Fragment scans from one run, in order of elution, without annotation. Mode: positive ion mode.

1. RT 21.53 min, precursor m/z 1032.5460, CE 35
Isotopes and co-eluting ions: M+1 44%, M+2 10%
315.177:1 368.389:1 386.375:2 396.396:49 414.365:100 417.240:1 435.339:5 558.381:3 576.357:48 720.229:1 738.422:7 870.540:3 900.514:11

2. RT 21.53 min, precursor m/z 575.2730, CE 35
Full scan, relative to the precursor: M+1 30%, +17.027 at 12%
253.239:20 345.079:19 376.906:17 387.130:55 393.114:15 394.835:22 399.328:14 409.167:15 411.090:17 413.321:47 414.154:21 429.242:23 441.119:100 453.033:15 471.172:59 479.078:14 488.920:48 521.137:14 531.259:23 556.461:33 557.115:50 558.480:26

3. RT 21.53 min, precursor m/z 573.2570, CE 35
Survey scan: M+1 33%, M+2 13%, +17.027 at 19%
249.118:9 325.044:28 366.167:9 393.100:16 410.333:23 411.245:16 412.319:9 449.420:6 464.361:7 487.252:11 491.326:9 492.225:9 529.137:100 530.201:24 535.741:13 537.090:13 541.363:12 543.846:11 554.538:13 555.265:45 556.162:10 560.451:11

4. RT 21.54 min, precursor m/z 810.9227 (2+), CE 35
308.217:2 665.859:8 666.549:10 680.030:52 681.016:5 722.607:14 727.946:4 736.539:100 737.395:13 787.830:12 788.549:13 793.083:7 794.002:5 994.416:4 995.538:3 1065.418:8 1066.484:4 1164.515:19 1165.494:7 1166.506:3 1221.492:8 1222.493:4

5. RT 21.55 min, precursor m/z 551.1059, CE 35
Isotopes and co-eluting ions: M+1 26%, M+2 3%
303.069:100 345.148:2 533.119:3

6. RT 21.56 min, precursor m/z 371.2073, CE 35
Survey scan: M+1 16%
150.889:3 165.155:4 209.255:100 217.029:1 261.143:3 275.215:2 279.122:2 280.988:1 282.107:1 298.170:1 312.064:1 335.143:2 348.760:1 353.202:7 362.032:4

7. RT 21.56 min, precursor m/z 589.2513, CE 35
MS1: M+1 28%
277.254:10 297.905:10 373.368:10 376.119:7 390.970:7 397.195:12 401.231:14 426.498:11 427.109:38 451.151:11 456.991:12 483.787:9 508.121:51 519.009:10 527.112:10 528.770:13 543.030:22 544.896:12 545.956:8 557.530:11 558.947:11 571.311:100

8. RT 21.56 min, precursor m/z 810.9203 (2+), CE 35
308.217:2 666.146:15 671.004:2 680.043:41 680.983:6 722.606:14 727.712:6 736.566:100 737.377:10 788.135:15 788.924:2 792.848:3 793.630:9 994.431:4 1065.412:6 1066.475:5 1136.535:2 1164.522:16 1165.510:11 1166.709:2 1221.532:7 1222.624:3

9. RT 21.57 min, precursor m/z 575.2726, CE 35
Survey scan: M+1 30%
250.823:14 253.159:9 323.242:9 345.034:19 369.102:11 375.210:21 377.145:10 387.097:31 394.049:10 395.082:16 412.801:100 433.383:15 441.013:42 452.965:14 471.060:36 483.225:10 489.037:29 537.806:12 543.008:28 556.768:15 557.387:42 566.165:12

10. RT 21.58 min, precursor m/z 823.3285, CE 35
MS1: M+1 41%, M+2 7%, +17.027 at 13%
252.246:23 393.423:32 470.401:100 511.123:50 515.006:36 529.198:27 631.227:37 636.414:43 661.456:53 670.291:39 706.346:22 710.736:23 725.595:23 726.604:95 733.190:39 743.181:88 747.357:47 769.471:37 773.098:31 791.116:99 805.488:59 806.288:29

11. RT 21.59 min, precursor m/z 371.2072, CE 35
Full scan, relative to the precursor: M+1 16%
122.107:4 150.125:1 177.207:2 191.136:25 209.132:100 213.180:2 223.196:2 227.182:2 245.157:2 247.154:3 250.287:2 251.007:4 261.232:5 274.957:7 281.019:8 317.357:7 329.231:5 331.792:3 339.356:4 353.081:9 354.132:11 362.130:5

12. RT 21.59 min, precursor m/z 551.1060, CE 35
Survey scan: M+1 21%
303.125:100 345.077:2 533.070:3

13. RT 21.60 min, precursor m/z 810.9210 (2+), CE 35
308.271:3 456.203:3 666.012:12 671.424:2 680.054:52 680.993:4 722.594:14 727.642:6 736.532:100 737.399:13 788.060:20 789.013:3 793.141:9 801.474:3 994.441:5 1065.367:6 1066.466:4 1164.505:19 1165.547:10 1166.556:3 1221.482:7 1222.486:4

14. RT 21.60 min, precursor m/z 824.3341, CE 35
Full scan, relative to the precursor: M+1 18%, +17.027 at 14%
346.356:14 474.373:16 478.509:16 513.186:17 520.227:15 534.479:16 573.274:19 580.085:18 584.349:17 612.175:22 632.098:19 662.093:22 708.441:21 710.227:16 743.282:31 759.308:17 780.436:24 790.494:26 792.161:17 806.353:100 807.301:18 809.285:15

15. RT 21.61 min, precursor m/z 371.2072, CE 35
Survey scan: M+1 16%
123.104:1 137.147:7 163.050:2 181.133:1 191.089:32 209.066:100 249.312:1 261.244:2 268.881:1 281.061:2 282.041:1 313.257:1 353.128:10 353.958:2 362.850:3

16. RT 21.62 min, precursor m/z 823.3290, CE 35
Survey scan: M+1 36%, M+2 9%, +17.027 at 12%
257.240:36 347.191:50 371.222:34 468.979:27 543.510:28 575.038:55 590.277:36 595.334:26 631.452:22 646.234:20 660.819:61 661.564:34 688.635:27 714.930:26 717.599:29 726.398:42 779.634:51 784.520:32 787.718:18 791.292:16 805.415:100 806.318:26

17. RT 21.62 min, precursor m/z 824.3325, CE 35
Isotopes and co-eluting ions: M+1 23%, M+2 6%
247.040:32 254.140:79 404.348:51 418.321:32 500.562:35 518.439:31 571.714:47 612.265:37 630.117:29 632.411:57 636.221:30 661.832:90 662.493:56 689.758:64 719.818:28 743.130:30 774.407:37 780.431:100 787.972:55 791.644:68 806.470:65 807.346:77

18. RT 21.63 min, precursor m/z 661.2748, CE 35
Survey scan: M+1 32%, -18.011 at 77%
264.822:11 308.966:12 323.124:9 337.172:15 339.098:8 367.179:13 409.392:8 410.360:23 481.215:12 484.236:11 497.098:11 499.362:28 549.393:8 551.544:18 617.332:20 624.356:8 625.074:9 629.380:12 639.415:21 643.130:100 645.231:11 652.921:8

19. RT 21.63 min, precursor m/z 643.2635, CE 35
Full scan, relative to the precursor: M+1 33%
231.148:3 233.192:9 395.331:7 429.439:7 430.194:5 431.342:7 445.107:5 451.111:9 463.107:11 480.263:8 481.158:9 505.364:4 545.544:4 581.054:8 597.295:3 605.432:4 607.061:14 611.233:4 614.272:15 620.322:3 624.629:48 625.301:100

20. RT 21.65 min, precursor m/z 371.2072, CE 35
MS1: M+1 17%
148.947:3 173.052:4 191.143:40 209.013:100 213.237:2 247.032:4 261.297:1 279.106:5 313.368:2 321.168:3 353.002:20

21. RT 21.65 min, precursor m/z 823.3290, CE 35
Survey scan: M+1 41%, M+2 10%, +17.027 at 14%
347.175:20 349.126:17 452.269:31 481.159:23 490.279:13 507.242:44 529.057:16 591.040:16 595.723:14 631.173:26 643.320:13 661.188:13 688.734:12 726.263:30 732.776:30 747.144:19 750.378:25 780.559:16 787.143:17 791.294:100 805.378:63 806.323:26

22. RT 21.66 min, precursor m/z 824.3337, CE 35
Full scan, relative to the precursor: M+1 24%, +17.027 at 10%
348.230:18 363.181:17 395.342:20 440.395:16 453.945:33 467.365:25 553.350:40 558.377:28 661.860:21 662.517:18 675.572:16 677.229:28 705.813:43 727.212:25 736.354:24 750.277:16 763.744:21 780.127:43 783.115:68 806.216:100 807.264:24 808.359:33

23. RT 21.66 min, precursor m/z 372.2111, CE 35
191.121:19 192.129:19 209.145:60 210.180:75 222.123:5 251.179:5 252.216:4 272.153:4 283.205:5 291.148:5 297.898:9 309.120:6 312.104:7 326.308:7 327.323:8 336.273:14 337.296:5 354.057:100 355.041:15 358.199:9 362.666:5 364.332:6

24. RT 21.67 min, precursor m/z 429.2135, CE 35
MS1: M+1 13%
145.000:8 165.179:16 180.975:8 186.090:10 197.188:17 218.858:29 224.742:13 255.272:13 298.100:11 312.315:15 317.112:21 325.280:9 341.051:14 345.208:16 359.939:13 369.338:17 385.316:21 387.396:15 407.295:22 411.223:100 419.855:51 420.466:60

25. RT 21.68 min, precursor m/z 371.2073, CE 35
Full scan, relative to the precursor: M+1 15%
133.161:46 183.910:2 191.048:45 209.081:100 237.239:2 243.238:2 247.140:2 252.133:2 259.228:2 281.277:3 293.070:2 309.319:2 310.117:2 317.227:2 327.141:6 328.862:2 335.120:2 341.328:3 343.362:5 353.133:16 354.075:4 362.340:7

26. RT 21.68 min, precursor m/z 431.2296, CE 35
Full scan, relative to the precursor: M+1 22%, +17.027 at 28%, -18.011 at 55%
135.053:4 159.119:6 176.153:3 177.226:7 216.147:94 217.209:100 253.215:3 253.861:3 273.107:14 298.075:3 315.244:9 349.187:5 358.131:6 358.946:7 371.333:8 389.814:4 395.100:6 396.241:7 412.471:4 413.365:44 414.190:9 414.820:8

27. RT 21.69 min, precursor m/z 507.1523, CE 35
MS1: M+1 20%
163.144:78 178.905:6 220.253:8 230.990:12 261.144:16 265.103:20 291.080:24 299.155:8 324.720:38 325.326:34 327.271:10 342.106:36 344.963:15 376.047:7 407.769:6 435.463:6 461.273:9 462.458:7 471.206:14 474.196:9 489.125:100 490.215:11

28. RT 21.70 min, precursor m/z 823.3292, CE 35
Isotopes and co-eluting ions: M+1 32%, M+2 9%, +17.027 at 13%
367.248:14 368.277:12 416.379:10 507.069:15 535.069:9 589.249:10 647.949:16 658.078:23 661.136:25 689.310:14 691.271:11 700.999:16 726.181:15 732.315:16 747.481:9 748.191:21 777.438:9 778.188:10 790.677:12 797.048:27 805.467:100 806.958:9

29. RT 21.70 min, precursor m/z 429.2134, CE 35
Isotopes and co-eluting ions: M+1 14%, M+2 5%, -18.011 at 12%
163.050:5 180.153:4 181.234:17 243.191:12 248.813:6 275.021:4 282.958:12 284.292:6 291.200:8 293.196:5 336.221:10 339.151:7 353.149:3 361.184:16 363.021:6 364.231:8 373.227:3 393.274:11 394.201:15 411.255:100 412.340:7 414.084:3

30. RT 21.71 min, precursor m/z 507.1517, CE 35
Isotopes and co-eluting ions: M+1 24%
163.049:46 181.175:13 195.069:6 206.847:6 231.237:10 265.129:21 273.062:13 279.034:6 291.086:18 325.036:93 342.176:13 345.140:28 362.999:8 375.964:10 410.460:12 417.098:7 420.224:8 433.413:6 453.137:10 462.086:11 470.991:13 489.083:100

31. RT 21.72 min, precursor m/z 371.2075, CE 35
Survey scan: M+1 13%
133.067:39 137.151:5 167.045:3 173.118:5 191.070:38 209.049:100 217.198:3 231.107:3 277.169:6 279.038:3 280.095:4 281.173:3 293.147:8 301.068:4 311.090:5 335.161:5 339.353:4 341.078:9 343.277:6 349.296:3 353.131:56 362.429:7

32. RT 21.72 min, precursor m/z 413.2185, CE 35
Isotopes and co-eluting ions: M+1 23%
163.855:13 198.199:15 233.275:16 249.775:12 253.236:11 255.089:22 300.361:12 307.263:13 308.078:11 316.008:14 344.878:33 366.385:11 369.961:13 380.404:15 381.385:34 382.239:25 383.176:10 384.230:57 386.362:11 394.304:40 395.210:100 396.339:31

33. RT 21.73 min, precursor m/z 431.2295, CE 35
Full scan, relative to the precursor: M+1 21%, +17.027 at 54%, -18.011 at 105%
123.004:9 176.195:6 182.081:8 216.190:68 217.091:100 227.180:7 243.196:6 256.290:5 267.150:8 269.217:16 273.180:17 291.033:9 301.104:8 338.074:4 371.285:6 386.323:9 404.290:12 408.331:11 409.738:12 413.256:34 414.242:24 422.393:10

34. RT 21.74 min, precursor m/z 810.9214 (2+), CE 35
308.293:3 665.805:7 666.433:8 680.015:47 680.908:5 722.507:12 723.408:2 727.896:6 736.547:100 737.386:11 787.844:12 788.507:9 792.830:3 793.601:7 801.666:3 994.546:4 1065.480:8 1066.469:4 1164.568:17 1165.554:11 1221.507:7 1222.479:3

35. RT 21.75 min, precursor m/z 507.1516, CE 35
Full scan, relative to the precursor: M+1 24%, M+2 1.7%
163.026:82 176.942:12 181.223:15 247.108:12 261.166:14 265.168:21 283.083:11 291.253:27 315.037:17 325.155:100 327.101:13 344.991:40 364.171:14 375.945:27 387.146:12 426.101:12 436.328:11 453.069:10 461.653:13 470.961:21 489.154:94 498.388:20

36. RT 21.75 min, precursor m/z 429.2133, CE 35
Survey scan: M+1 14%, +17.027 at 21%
146.134:7 181.094:27 212.128:10 224.984:5 231.252:8 251.169:24 266.988:10 299.242:12 306.843:4 336.198:13 340.974:7 365.278:4 369.174:10 370.349:9 385.384:10 387.056:16 388.773:5 393.333:9 394.430:16 397.191:6 411.278:100 420.264:13

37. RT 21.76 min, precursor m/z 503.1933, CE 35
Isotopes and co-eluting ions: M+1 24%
161.097:9 163.122:10 175.130:32 179.098:2 187.187:2 199.190:1 201.048:5 217.121:2 279.235:1 291.186:8 295.272:2 311.167:24 323.132:100 325.142:32 330.089:1 341.026:17 412.076:1 458.216:6 471.112:1 485.075:3 486.236:2 488.288:1

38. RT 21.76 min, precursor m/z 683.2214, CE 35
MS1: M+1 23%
222.209:4 288.969:4 395.346:5 400.361:11 417.054:6 452.281:19 471.342:5 509.180:5 521.120:8 577.226:5 579.357:6 585.596:8 587.434:5 594.597:11 615.332:4 633.120:21 633.980:10 639.145:10 647.645:10 651.280:100 655.185:5 665.368:46

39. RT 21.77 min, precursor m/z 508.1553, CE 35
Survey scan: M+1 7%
163.104:17 176.010:13 234.137:15 238.173:18 248.004:20 259.247:34 261.047:14 261.881:19 264.137:14 266.144:12 325.234:32 326.062:11 346.264:14 355.171:49 362.317:14 377.171:24 406.212:20 418.072:29 427.359:12 476.317:24 490.050:100 491.192:23

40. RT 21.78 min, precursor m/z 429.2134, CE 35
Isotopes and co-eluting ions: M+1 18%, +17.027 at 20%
141.177:23 142.828:18 163.071:18 194.980:10 255.234:38 265.152:18 268.214:15 311.923:87 322.719:56 328.150:7 341.119:69 345.307:31 357.181:18 361.285:19 367.332:60 384.432:32 387.201:84 397.168:26 411.353:100 412.101:6 420.359:26

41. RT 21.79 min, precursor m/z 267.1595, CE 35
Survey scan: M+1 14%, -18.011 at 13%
105.130:3 109.108:4 127.017:4 143.062:4 144.997:4 157.189:3 185.109:2 201.223:2 203.096:9 207.119:2 209.145:2 211.020:4 213.192:2 218.903:7 221.214:7 222.134:3 223.246:2 231.129:36 238.902:6 240.015:2 248.992:100 249.947:7

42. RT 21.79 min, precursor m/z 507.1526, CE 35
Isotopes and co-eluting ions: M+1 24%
201.138:13 231.098:15 233.232:29 247.269:11 251.863:7 261.095:65 313.036:7 325.156:22 336.355:15 341.330:9 345.170:11 376.215:36 387.123:7 461.242:13 463.433:14 471.200:16 473.519:12 479.208:9 484.892:11 489.145:100 490.317:57 498.163:7

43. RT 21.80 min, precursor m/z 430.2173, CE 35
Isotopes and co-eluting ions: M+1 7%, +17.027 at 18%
145.081:5 146.952:19 175.185:5 175.978:5 216.180:35 225.966:7 240.152:18 268.807:5 299.172:16 334.206:30 337.142:20 356.665:52 358.177:8 375.427:32 376.273:5 385.923:5 400.485:15 403.318:33 412.372:100 413.270:16 413.907:24 421.089:10

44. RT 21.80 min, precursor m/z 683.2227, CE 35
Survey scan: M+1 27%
202.250:4 289.009:7 395.275:5 400.253:19 417.151:5 432.407:5 452.390:10 509.185:5 520.668:9 521.512:23 562.340:6 567.356:4 570.081:7 589.655:7 593.036:5 615.258:6 623.327:10 633.319:43 639.330:19 651.197:100 652.689:4 665.228:42

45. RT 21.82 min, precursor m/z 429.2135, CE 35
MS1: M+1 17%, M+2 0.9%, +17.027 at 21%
156.986:15 173.202:14 181.199:10 236.961:16 271.248:39 272.899:24 299.184:33 367.277:17 371.103:31 376.881:13 379.122:10 385.229:22 388.030:19 393.375:56 397.131:47 401.132:9 402.369:11 411.201:100 412.419:30 414.142:51

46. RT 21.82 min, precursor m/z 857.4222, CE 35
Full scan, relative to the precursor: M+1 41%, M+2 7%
436.061:21 469.356:10 484.067:17 491.267:12 577.627:6 632.344:12 664.247:16 665.236:28 670.927:11 679.401:32 681.188:6 684.487:9 695.337:33 696.044:6 759.117:19 792.844:31 811.478:18 823.649:10 825.338:56 834.939:12 839.364:100 840.802:13

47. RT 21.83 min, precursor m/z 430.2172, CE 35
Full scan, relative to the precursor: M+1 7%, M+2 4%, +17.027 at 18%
145.161:5 216.137:27 268.170:2 293.110:6 316.264:3 328.139:6 339.771:5 342.223:14 349.665:7 363.862:16 366.408:8 368.367:7 370.423:6 384.120:12 385.465:4 387.322:8 412.381:100 413.322:7 421.691:13

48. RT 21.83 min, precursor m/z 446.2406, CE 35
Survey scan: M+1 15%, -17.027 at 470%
201.005:47 227.908:40 230.224:12 231.111:31 249.169:59 253.862:49 254.899:5 266.889:58 311.020:19 360.393:18 387.306:34 390.992:10 400.272:10 402.158:18 415.866:12 418.273:49 428.172:100 428.916:15 429.844:21

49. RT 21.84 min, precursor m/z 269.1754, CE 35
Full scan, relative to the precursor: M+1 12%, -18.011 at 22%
187.139:3 205.210:7 215.187:3 223.159:2 233.071:100 250.852:66

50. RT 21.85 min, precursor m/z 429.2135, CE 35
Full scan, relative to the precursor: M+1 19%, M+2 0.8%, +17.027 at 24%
165.124:42 179.070:18 187.229:16 193.186:35 223.122:13 231.206:100 248.969:20 267.148:39 273.160:34 285.281:11 297.045:10 309.241:12 324.210:13 328.297:26 384.368:60 385.229:42 386.025:70 401.118:10 402.348:62 411.132:49 415.032:33 415.675:32

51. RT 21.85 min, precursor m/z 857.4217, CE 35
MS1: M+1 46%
410.477:46 422.988:16 482.165:17 511.273:25 525.640:35 535.234:16 608.294:23 610.566:16 622.345:24 673.293:17 695.006:53 702.407:100 709.447:32 736.313:32 741.279:44 759.280:16 761.262:39 783.132:94 808.330:15 825.489:26 838.625:95 839.316:70

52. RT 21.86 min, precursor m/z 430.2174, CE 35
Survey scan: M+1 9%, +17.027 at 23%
191.041:6 216.245:72 253.191:5 268.066:24 291.113:5 306.164:5 331.882:10 336.079:3 341.981:6 359.051:12 384.371:7 386.250:6 399.445:12 407.788:35 412.342:100

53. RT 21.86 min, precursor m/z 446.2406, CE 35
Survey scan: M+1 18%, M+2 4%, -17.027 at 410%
136.149:4 195.249:5 213.255:4 240.056:12 243.278:16 249.232:4 254.162:100 265.970:4 266.939:17 272.109:13 288.231:12 311.185:9 341.920:7 389.047:5 392.283:7 400.224:51 401.284:5 402.315:20 414.092:9 418.122:58 428.245:38 444.220:7

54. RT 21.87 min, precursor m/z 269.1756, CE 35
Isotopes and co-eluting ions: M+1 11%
187.140:3 205.174:19 215.139:3 223.198:2 233.069:100 251.017:70 252.258:2

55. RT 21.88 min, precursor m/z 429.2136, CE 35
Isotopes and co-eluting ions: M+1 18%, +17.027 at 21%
155.110:11 215.050:12 231.131:29 265.110:11 267.138:18 279.790:23 299.041:34 313.921:44 316.336:4 331.201:35 341.051:25 346.249:33 348.117:15 354.973:31 376.280:7 393.053:11 400.408:6 401.244:18 411.143:100 411.942:5 420.174:58

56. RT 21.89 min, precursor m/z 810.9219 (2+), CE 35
308.299:3 439.190:2 666.041:14 680.046:58 680.924:5 722.505:11 727.677:6 736.521:100 737.417:10 787.759:11 788.521:10 793.083:7 793.821:2 801.664:3 994.433:5 1065.428:9 1066.522:5 1164.567:17 1165.554:9 1166.589:3 1221.570:7 1222.650:4

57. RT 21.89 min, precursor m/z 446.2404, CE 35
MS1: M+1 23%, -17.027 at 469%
151.068:4 200.153:4 226.103:16 246.237:6 248.982:6 254.170:100 272.166:10 295.143:3 342.241:6 365.146:5 367.196:6 372.026:5 382.014:3 389.961:4 392.292:3 400.271:60 405.307:5 418.258:16 421.367:6 428.285:26 429.246:9 431.682:4

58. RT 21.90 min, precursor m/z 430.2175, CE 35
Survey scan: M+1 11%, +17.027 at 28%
220.275:16 237.073:7 250.315:11 255.861:14 268.204:10 272.179:22 308.007:10 322.970:9 328.282:16 329.386:28 330.929:39 334.324:17 341.153:35 356.354:24 370.185:10 386.309:10 394.380:12 398.486:11 402.318:11 412.415:100 413.121:19 416.207:10

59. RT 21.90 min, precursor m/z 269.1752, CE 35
151.115:2 187.212:4 189.143:2 204.100:2 205.147:35 215.068:4 223.199:8 227.085:2 233.072:100 241.051:4 242.078:1 250.969:92 252.079:4 260.052:1

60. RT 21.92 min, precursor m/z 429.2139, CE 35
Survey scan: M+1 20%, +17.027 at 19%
144.900:9 162.961:43 214.960:19 239.284:13 241.234:12 251.092:29 254.766:9 260.993:90 269.042:19 272.155:8 273.124:25 287.320:38 293.193:20 294.127:8 308.317:38 309.206:21 312.311:22 369.230:34 385.078:46 402.038:25 411.229:100 414.050:9

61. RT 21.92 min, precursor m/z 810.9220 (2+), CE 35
456.242:3 665.838:9 666.647:6 680.051:50 680.921:4 722.296:10 723.079:6 727.623:4 736.522:100 737.449:9 787.882:15 788.704:9 792.774:4 793.600:8 994.446:4 995.425:4 1065.469:9 1066.492:5 1164.465:19 1165.551:10 1221.510:7 1222.424:4

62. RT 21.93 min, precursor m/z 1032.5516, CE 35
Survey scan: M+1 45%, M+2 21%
378.334:5 396.408:8 414.399:11 558.495:4 576.399:9 738.506:1 852.342:1 870.483:4 882.430:2 900.546:11 1014.469:100 1015.493:2

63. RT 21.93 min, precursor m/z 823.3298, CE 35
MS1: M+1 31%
353.317:9 373.148:11 426.429:17 469.347:4 527.288:6 532.076:10 584.270:21 601.157:11 627.052:3 631.122:37 656.956:7 658.919:5 661.264:20 679.330:10 726.600:4 770.228:13 777.564:14 791.082:12 793.833:9 795.281:18 805.217:100 807.608:23

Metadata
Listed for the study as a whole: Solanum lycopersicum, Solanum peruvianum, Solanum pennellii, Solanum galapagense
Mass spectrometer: LTQ-FT (Thermo Fisher Scientific)
This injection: cultivar: LA1777; organism: Solanum habrochaites; tissue: fruit
Title: Comparison of fruit metabolites among tomato varieties 2
Repository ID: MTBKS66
